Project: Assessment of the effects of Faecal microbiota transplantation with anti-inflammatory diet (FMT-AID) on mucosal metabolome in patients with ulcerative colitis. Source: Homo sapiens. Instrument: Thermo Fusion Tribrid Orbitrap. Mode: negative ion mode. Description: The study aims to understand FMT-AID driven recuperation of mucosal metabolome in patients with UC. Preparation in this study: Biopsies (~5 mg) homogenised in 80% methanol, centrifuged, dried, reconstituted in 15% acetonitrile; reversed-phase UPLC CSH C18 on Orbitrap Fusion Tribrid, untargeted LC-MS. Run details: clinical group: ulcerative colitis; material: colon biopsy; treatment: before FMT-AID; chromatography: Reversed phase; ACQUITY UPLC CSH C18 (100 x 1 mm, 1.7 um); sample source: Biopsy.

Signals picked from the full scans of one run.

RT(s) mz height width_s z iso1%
732 246.062 9.2e3 20 - -
732 169.014 9.1e3 16 - -
732 244.948 8.7e3 27 - -
732 520.910 7.7e3 21 - -
734 232.915 5.9e4 85 - -
734 238.932 3.5e4 78 - -
734 370.887 1.1e4 52 - -
734 250.888 1.1e4 41 - -
734 174.002 1.0e4 32 - -
734 498.848 9.6e3 16 - -
734 308.916 9.4e3 46 - -
734 249.964 8.8e3 12 - -
735 215.922 7.5e4 36 - -
735 368.890 3.3e4 57 - -
735 266.018 2.0e4 27 - -
735 234.912 1.8e4 89 - -
735 336.856 1.1e4 37 - -
735 259.010 1.1e4 11 - -
735 162.934 7.5e3 12 - -
737 91.013 3.6e4 14 - -
737 185.911 2.1e4 30 - -
737 253.919 1.8e4 39 - -
737 188.903 1.5e4 41 - -
737 142.929 1.4e4 155 - -
737 297.036 1.3e4 23 - -
737 442.894 1.0e4 9 - -
737 504.865 1.0e4 48 - -
737 282.029 9.0e3 20 - -
737 208.922 8.8e3 14 - -
737 247.065 8.5e3 11 - -
737 177.903 7.9e3 25 - -
737 197.963 6.1e3 11 - -
739 306.919 2.9e4 62 - -
739 306.938 2.5e4 37 - -
739 362.873 1.1e4 59 - -
739 184.950 9.6e3 14 - -
739 216.922 8.0e3 18 - -
739 196.922 6.4e3 12 - -
741 254.054 1.8e4 30 - -
741 339.878 1.4e4 37 - -
741 122.975 7.4e3 21 - -
742 140.986 8.9e4 64 - -
742 119.947 7.7e4 77 - -
742 228.960 4.5e4 59 - -
742 91.013 3.6e4 14 - -
742 150.983 2.6e4 48 - -
742 207.968 1.9e4 43 - -
742 374.907 1.5e4 50 - -
742 314.055 9.3e3 23 - -
742 235.858 9.3e3 30 - -
742 225.017 7.6e3 27 - -
744 329.849 1.2e4 37 - -
744 195.953 1.0e4 34 - -
744 178.963 8.2e3 44 - -
744 210.950 8.1e3 18 - -
746 226.996 1.3e4 50 - -
746 243.890 1.0e4 41 - -
746 349.907 9.3e3 48 - -
746 136.932 7.8e3 16 - -
746 195.066 7.0e3 21 - -
748 121.944 2.7e4 73 - -
748 240.929 1.2e4 76 - -
748 130.929 1.2e4 27 - -
748 213.880 1.1e4 62 - -
748 296.890 8.4e3 32 - -
748 98.025 7.0e3 9 - -
750 136.863 1.8e4 32 - -
750 351.905 1.5e4 43 - -
750 197.022 1.4e4 50 - -
750 154.898 1.3e4 69 - -
750 222.947 1.1e4 64 - -
750 331.846 9.3e3 32 - -
750 357.922 7.4e3 18 - -
751 177.957 3.1e4 69 - -
751 92.928 2.6e4 62 - -
751 203.886 1.8e4 46 - -
751 310.937 1.1e4 57 - -
751 281.864 1.1e4 32 - -
751 261.939 9.0e3 32 - -
751 346.056 8.8e3 34 - -
751 176.884 7.8e3 20 - -
751 174.926 7.4e3 34 - -
753 211.918 5.1e4 50 - -
753 219.952 2.8e4 60 - -
753 213.915 1.8e4 52 - -
753 138.980 1.5e4 69 - -
753 233.861 1.4e4 41 - -
753 131.951 1.1e4 41 - -
753 174.961 1.1e4 57 - -
753 336.545 1.0e4 16 - -
753 254.991 8.5e3 91 - -
753 137.036 7.1e3 20 - -
755 104.954 5.8e4 86 - -
755 166.924 5.5e4 85 - -
755 271.929 1.6e4 52 - -
755 547.958 1.2e4 21 - -
755 228.903 9.0e3 14 - -
755 112.972 8.8e3 14 - -
755 166.975 8.6e3 59 - -
755 182.897 8.4e3 87 - -
755 155.035 8.1e3 12 - -
755 309.856 7.5e3 14 - -
757 201.889 2.6e4 39 - -
757 279.867 1.4e4 48 - -
757 257.007 1.1e4 52 - -
757 136.910 1.0e4 55 - -
757 323.029 7.9e3 48 - -
757 223.951 7.1e3 34 - -
757 94.981 6.9e3 36 - -
758 134.865 4.3e4 75 - -
758 119.907 3.6e4 73 - -
758 173.538 3.0e4 18 - -
758 193.952 2.3e4 68 - -
758 271.835 9.7e3 34 - -
758 305.018 9.3e3 62 - -
760 163.897 5.3e4 70 - -
760 259.816 2.7e4 44 - -
760 231.871 2.2e4 71 - -
760 222.950 1.9e4 66 - -
760 165.894 1.9e4 70 - -
760 289.934 1.8e4 53 - -
760 94.925 1.8e4 64 - -
760 269.838 1.1e4 23 - -
760 132.900 9.4e3 14 - -
760 136.964 9.2e3 37 - -
760 200.056 6.9e3 20 - -
762 265.851 8.5e4 53 - -
762 132.868 7.6e4 77 - -
762 91.002 3.5e4 7 - -
762 136.892 3.4e4 69 - -
762 315.833 3.3e4 59 - -
762 336.043 3.1e4 62 - -
762 317.830 2.6e4 57 - -
762 136.863 2.1e4 12 - -
762 207.015 1.4e4 77 - -
762 223.840 1.2e4 27 - -
762 162.982 6.2e3 20 - -
764 255.822 6.5e4 46 - -
764 267.848 6.0e4 57 - -
764 221.843 4.7e4 55 - -
764 160.842 3.5e4 62 - -
764 167.837 3.3e4 43 - -
764 169.833 2.6e4 41 - -
764 325.537 2.1e4 48 - -
764 438.567 2.0e4 52 - -
764 153.868 1.5e4 46 - -
764 324.529 1.2e4 48 - -
764 121.904 1.1e4 66 - -
764 126.881 9.4e3 64 - -
766 219.845 7.4e4 55 - -
766 257.819 6.6e4 46 - -
766 125.873 2.0e4 53 - -
766 209.834 2.0e4 43 - -
766 316.532 1.6e4 39 - -
766 135.895 1.4e4 52 - -
766 281.854 1.0e4 50 - -
766 171.832 9.4e3 9 - -
766 155.866 9.0e3 36 - -
766 361.872 8.1e3 43 - -
766 673.093 7.5e3 50 - -
766 155.046 7.0e3 14 - -
766 139.040 6.4e3 11 - -
767 162.839 3.6e4 53 - -
767 134.866 2.9e4 70 - -
767 174.887 2.1e4 68 - -
767 127.870 1.2e4 50 - -
767 164.836 1.2e4 62 - -
767 137.899 8.8e3 43 - -
767 195.066 6.9e3 7 - -
767 159.103 6.2e3 14 - -
769 205.840 5.3e4 46 - -
769 207.837 5.3e4 46 - -
769 146.923 3.0e4 54 - -
769 135.902 2.5e4 75 - -
769 667.093 1.4e4 54 - -
769 172.868 1.3e4 73 - -
769 393.850 1.0e4 48 - -
769 458.078 9.3e3 27 - -
769 225.017 7.4e3 27 - -
771 170.871 2.3e4 64 - -
771 219.863 8.9e3 39 - -
773 215.869 6.8e4 57 - -
773 217.866 4.6e4 57 - -
773 173.538 1.4e4 36 - -
773 287.906 6.7e3 12 - -
773 644.852 5.8e3 16 - -
774 187.874 1.7e4 46 - -
774 462.067 1.5e4 60 - -
774 269.845 1.2e4 52 - -
774 199.001 1.1e4 70 - -
774 168.030 7.1e3 20 - -
776 91.013 4.3e4 32 - -
776 116.942 1.1e4 32 - -
776 189.871 1.1e4 54 - -
776 171.832 9.1e3 25 - -
776 187.942 7.8e3 14 - -
776 221.082 7.8e3 32 - -
776 351.113 6.5e3 18 - -
778 90.995 2.9e4 12 - -
778 159.103 7.6e3 16 - -
